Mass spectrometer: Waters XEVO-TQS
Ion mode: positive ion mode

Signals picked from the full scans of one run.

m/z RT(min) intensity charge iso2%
833.714 3.24 2.6e7 - -
240.074 3.26 2.4e7 - -
459.775 3.28 3.2e7 - -
612.377 3.28 2.6e7 - -
240.202 3.29 2.8e7 - -
715.366 3.29 2.6e7 - -
760.299 3.35 2.9e7 - -
832.370 3.43 2.8e7 - -
686.499 3.43 2.8e7 - -
334.692 3.60 3.4e7 - -
686.435 3.62 3.2e7 - -
832.242 3.62 3.1e7 - -
536.141 3.64 4.9e7 - -
362.666 3.64 3.5e7 - -
683.362 3.64 3.0e7 - -
831.538 3.64 2.9e7 - -
536.013 3.66 4.9e7 - -
535.693 3.66 4.4e7 - -
612.377 3.66 3.9e7 - -
832.690 3.66 3.3e7 - -
112.991 3.66 3.2e7 - -
112.927 3.66 3.2e7 - -
113.055 3.66 2.9e7 - -
686.371 3.68 3.6e7 - -
757.419 3.68 3.5e7 - -
536.333 3.68 3.3e7 - -
612.505 3.68 3.2e7 - -
240.138 3.68 3.0e7 - -
112.671 3.68 3.0e7 - -
833.074 3.68 2.9e7 - -
535.949 3.69 5.1e7 - -
535.885 3.69 4.8e7 - -
536.077 3.69 4.8e7 - -
535.821 3.69 4.5e7 - -
536.205 3.69 4.3e7 - -
612.313 3.69 4.3e7 - -
535.629 3.69 4.1e7 - -
536.269 3.69 3.8e7 - -
536.397 3.69 3.6e7 - -
535.501 3.69 3.3e7 - -
535.757 3.71 4.5e7 - -
535.565 3.71 4.0e7 - -
737.065 3.71 3.7e7 - -
734.312 3.71 3.6e7 - -
612.441 3.71 3.5e7 - -
112.735 3.71 3.2e7 - -
686.499 3.71 2.9e7 - -
736.873 3.73 4.3e7 - -
736.937 3.73 4.1e7 - -
737.001 3.73 4.0e7 - -
736.680 3.73 3.8e7 - -
112.863 3.73 3.1e7 - -
240.266 3.75 3.0e7 - -
240.202 3.77 3.0e7 - -
515.850 3.79 3.0e7 - -
832.626 3.83 2.9e7 - -
715.046 3.87 1.3e8 - -
714.982 3.87 1.3e8 - -
714.918 3.87 1.3e8 - -
714.854 3.87 1.3e8 - -
714.790 3.87 1.3e8 - -
714.598 3.87 1.3e8 - -
715.238 3.87 1.2e8 - -
715.366 3.87 1.0e8 - -
715.558 3.87 8.4e7 - -
715.622 3.87 7.8e7 - -
715.686 3.87 7.7e7 - -
714.662 3.88 1.3e8 - -
714.726 3.88 1.3e8 - -
715.110 3.88 1.3e8 - -
715.174 3.88 1.3e8 - -
714.534 3.88 1.3e8 - -
714.470 3.88 1.2e8 - -
715.302 3.88 1.1e8 - -
715.430 3.88 9.2e7 - -
715.494 3.88 8.5e7 - -
716.006 3.88 8.3e7 - -
715.750 3.88 8.0e7 - -
715.878 3.88 7.9e7 - -
715.814 3.88 7.5e7 - -
715.942 3.88 7.4e7 - -
716.070 3.88 7.1e7 - -
714.342 3.88 6.8e7 - -
716.134 3.88 6.7e7 - -
716.198 3.88 6.0e7 - -
716.326 3.88 5.3e7 - -
716.262 3.88 5.2e7 - -
716.390 3.88 4.1e7 - -
716.454 3.88 3.0e7 - -
714.406 3.90 9.7e7 - -
832.818 4.02 3.3e7 - -
833.010 4.06 3.0e7 - -
694.564 4.06 2.9e7 - -
832.562 4.13 3.1e7 - -
359.594 4.21 3.3e7 - -
737.001 4.34 7.4e7 - -
736.617 4.34 6.2e7 - -
737.257 4.34 6.2e7 - -
736.488 4.34 5.1e7 - -
737.577 4.34 5.0e7 - -
737.385 4.34 5.0e7 - -
736.425 4.34 3.6e7 - -
736.937 4.36 7.4e7 - -
737.065 4.36 7.3e7 - -
736.873 4.36 7.2e7 - -
736.809 4.36 6.9e7 - -
737.129 4.36 6.9e7 - -
736.745 4.36 6.8e7 - -
736.680 4.36 6.5e7 - -
737.193 4.36 6.3e7 - -
736.553 4.36 5.8e7 - -
737.769 4.36 5.1e7 - -
737.449 4.36 5.0e7 - -
737.705 4.36 5.0e7 - -
737.897 4.36 5.0e7 - -
737.833 4.36 4.9e7 - -
738.025 4.36 4.9e7 - -
737.961 4.36 4.9e7 - -
737.321 4.36 4.8e7 - -
737.641 4.36 4.8e7 - -
737.513 4.36 4.7e7 - -
738.153 4.36 4.5e7 - -
738.089 4.36 4.3e7 - -
738.217 4.36 3.9e7 - -
738.281 4.36 3.7e7 - -
832.562 4.36 3.2e7 - -
359.594 4.46 4.2e7 - -
832.434 4.47 3.2e7 - -
535.821 4.51 2.9e7 - -
831.538 4.63 3.0e7 - -
535.693 4.66 2.6e7 - -
833.906 4.68 2.7e7 - -
536.077 4.70 2.9e7 - -
734.312 4.72 3.1e7 - -
694.692 4.74 2.8e7 - -
832.562 4.76 3.0e7 - -
535.757 4.78 2.9e7 - -
694.820 4.78 2.6e7 - -
459.775 4.78 2.4e7 - -
240.330 4.82 2.6e7 - -
240.202 4.84 2.8e7 - -
240.138 4.86 2.8e7 - -
535.885 4.86 2.8e7 - -
686.435 4.89 2.9e7 - -
832.626 4.91 3.1e7 - -
326.433 4.93 3.1e7 - -
240.330 5.01 2.5e7 - -
240.266 5.03 2.6e7 - -
694.756 5.03 2.5e7 - -
833.138 5.08 2.7e7 - -
612.377 5.12 2.5e7 - -
240.202 5.18 2.6e7 - -
535.885 5.20 2.7e7 - -
459.775 5.22 2.7e7 - -
694.756 5.22 2.6e7 - -
686.499 5.26 2.9e7 - -
714.406 5.35 2.8e7 - -
760.299 5.35 2.7e7 - -
832.306 5.37 2.9e7 - -
362.666 5.41 3.0e7 - -
833.074 5.41 2.9e7 - -
612.377 5.41 2.6e7 - -
694.628 5.43 2.8e7 - -
694.692 5.43 2.6e7 - -
459.775 5.45 2.8e7 - -
694.756 5.45 2.8e7 - -
240.074 5.45 2.8e7 - -
240.266 5.46 3.0e7 - -
240.202 5.46 2.6e7 - -
833.906 5.46 2.5e7 - -
536.077 5.50 2.9e7 - -
833.650 5.56 2.5e7 - -
535.693 5.58 2.7e7 - -
240.202 5.64 2.9e7 - -
536.141 5.64 2.8e7 - -
535.757 5.64 2.8e7 - -
715.430 5.66 2.5e7 - -
326.433 5.69 3.0e7 - -
714.406 5.69 3.0e7 - -
833.714 5.75 2.6e7 - -
515.850 5.77 3.0e7 - -
683.362 5.77 2.7e7 - -
833.906 5.79 2.8e7 - -
487.685 5.81 3.2e7 - -
240.394 5.83 2.7e7 - -
832.370 5.88 2.9e7 - -
535.885 5.88 2.8e7 - -
833.842 5.90 2.7e7 - -
833.522 5.90 2.6e7 - -
536.077 5.94 2.8e7 - -
459.775 5.94 2.8e7 - -
535.757 6.02 2.8e7 - -
240.330 6.05 2.6e7 - -
536.205 6.07 2.6e7 - -
240.074 6.11 2.7e7 - -
686.499 6.11 2.6e7 - -
240.138 6.13 2.8e7 - -
694.692 6.17 2.8e7 - -
760.299 6.21 2.7e7 - -
240.266 6.23 2.6e7 - -
612.313 6.25 3.1e7 - -
536.141 6.34 2.9e7 - -
459.775 6.40 2.7e7 - -
686.563 6.40 2.5e7 - -
694.628 6.42 2.9e7 - -
240.394 6.42 2.7e7 - -
359.594 6.45 3.8e7 - -
240.202 6.45 2.7e7 - -
833.778 6.45 2.6e7 - -
240.138 6.45 2.6e7 - -
362.666 6.47 2.9e7 - -
833.138 6.49 2.5e7 - -
833.906 6.53 2.6e7 - -
760.299 6.55 2.7e7 - -
240.266 6.63 2.8e7 - -
326.433 6.68 2.9e7 - -
832.370 6.70 3.0e7 - -
240.330 6.72 2.6e7 - -
833.138 6.74 2.6e7 - -
535.821 6.80 2.7e7 - -
730.152 6.82 3.9e7 - -
536.205 6.82 2.5e7 - -
535.757 6.84 2.6e7 - -
408.629 6.87 2.8e7 - -
832.370 6.89 2.8e7 - -
760.299 6.91 2.7e7 - -
686.435 6.95 3.1e7 - -
359.594 6.99 3.2e7 - -
683.362 6.99 2.4e7 - -
832.562 7.05 3.0e7 - -
715.366 7.06 2.9e7 - -
712.550 7.06 2.6e7 - -
694.756 7.12 2.6e7 - -
240.202 7.20 3.0e7 - -
831.538 7.24 3.0e7 - -
535.693 7.24 2.7e7 - -
833.138 7.25 2.6e7 - -
240.138 7.29 2.6e7 - -
362.666 7.31 2.8e7 - -
459.775 7.33 2.7e7 - -
832.370 7.35 2.8e7 - -
536.141 7.41 2.9e7 - -
326.433 7.41 2.7e7 - -
694.628 7.43 3.0e7 - -
833.074 7.44 3.0e7 - -
515.850 7.52 2.7e7 - -
536.077 7.54 2.9e7 - -
359.594 7.56 3.2e7 - -
694.692 7.56 2.8e7 - -
240.074 7.56 2.6e7 - -
715.366 7.58 2.7e7 - -
536.205 7.58 2.6e7 - -
833.138 7.58 2.5e7 - -
714.406 7.64 2.9e7 - -
535.757 7.64 2.9e7 - -
694.628 7.64 2.8e7 - -
712.550 7.67 2.6e7 - -
326.433 7.69 3.0e7 - -
409.525 7.75 2.7e7 - -
240.202 7.77 2.6e7 - -
760.299 7.79 2.5e7 - -
362.666 7.83 2.8e7 - -
694.756 7.83 2.7e7 - -
686.499 7.84 2.8e7 - -
240.010 7.84 2.7e7 - -
833.906 7.86 2.5e7 - -
536.013 7.88 2.8e7 - -
832.370 7.90 2.8e7 - -
715.430 7.90 2.8e7 - -
715.366 7.92 2.8e7 - -
240.138 7.94 2.9e7 - -
459.775 8.00 2.7e7 - -
535.757 8.04 2.8e7 - -
612.377 8.04 2.7e7 - -
686.499 8.05 2.7e7 - -
536.205 8.09 2.7e7 - -
240.074 8.09 2.7e7 - -
536.141 8.17 2.6e7 - -
240.330 8.19 2.7e7 - -
760.299 8.19 2.6e7 - -
459.775 8.23 3.0e7 - -
240.202 8.23 2.9e7 - -
831.538 8.23 2.7e7 - -
833.074 8.28 2.9e7 - -
362.666 8.28 2.8e7 - -
535.693 8.28 2.6e7 - -
535.885 8.34 3.1e7 - -
535.821 8.40 2.8e7 - -
832.626 8.42 2.8e7 - -
334.692 8.47 3.0e7 - -
535.693 8.53 2.6e7 - -
832.370 8.55 3.0e7 - -
240.330 8.57 2.9e7 - -
833.138 8.57 2.8e7 - -
730.152 8.61 3.5e7 - -
715.430 8.61 2.8e7 - -
536.077 8.63 3.1e7 - -
240.266 8.68 2.7e7 - -
715.366 8.70 2.9e7 - -
714.406 8.76 2.7e7 - -
536.141 8.78 2.9e7 - -
694.628 8.80 2.8e7 - -
359.594 8.85 3.2e7 - -
240.138 8.85 3.1e7 - -
833.970 8.85 2.7e7 - -
240.074 8.87 3.0e7 - -
832.370 8.87 3.0e7 - -
686.499 8.91 2.7e7 - -
240.330 8.91 2.6e7 - -
240.202 9.01 2.6e7 - -
715.366 9.04 2.8e7 - -
240.010 9.04 2.6e7 - -
694.692 9.06 2.9e7 - -
612.377 9.06 2.8e7 - -
686.499 9.10 2.8e7 - -
240.266 9.10 2.7e7 - -
240.394 9.12 2.6e7 - -
831.538 9.14 2.6e7 - -
730.152 9.16 4.1e7 - -
359.594 9.18 3.0e7 - -
409.525 9.20 2.6e7 - -
694.692 9.22 2.6e7 - -
760.299 9.29 2.7e7 - -
459.775 9.33 3.0e7 - -
833.138 9.33 2.6e7 - -
715.366 9.37 2.7e7 - -
535.757 9.37 2.7e7 - -
760.363 9.44 2.5e7 - -
240.330 9.46 3.1e7 - -
833.074 9.48 2.7e7 - -
240.202 9.50 2.9e7 - -
536.205 9.54 2.6e7 - -
694.692 9.60 2.6e7 - -
832.370 9.65 2.9e7 - -
715.366 9.71 2.7e7 - -
240.202 9.73 3.0e7 - -
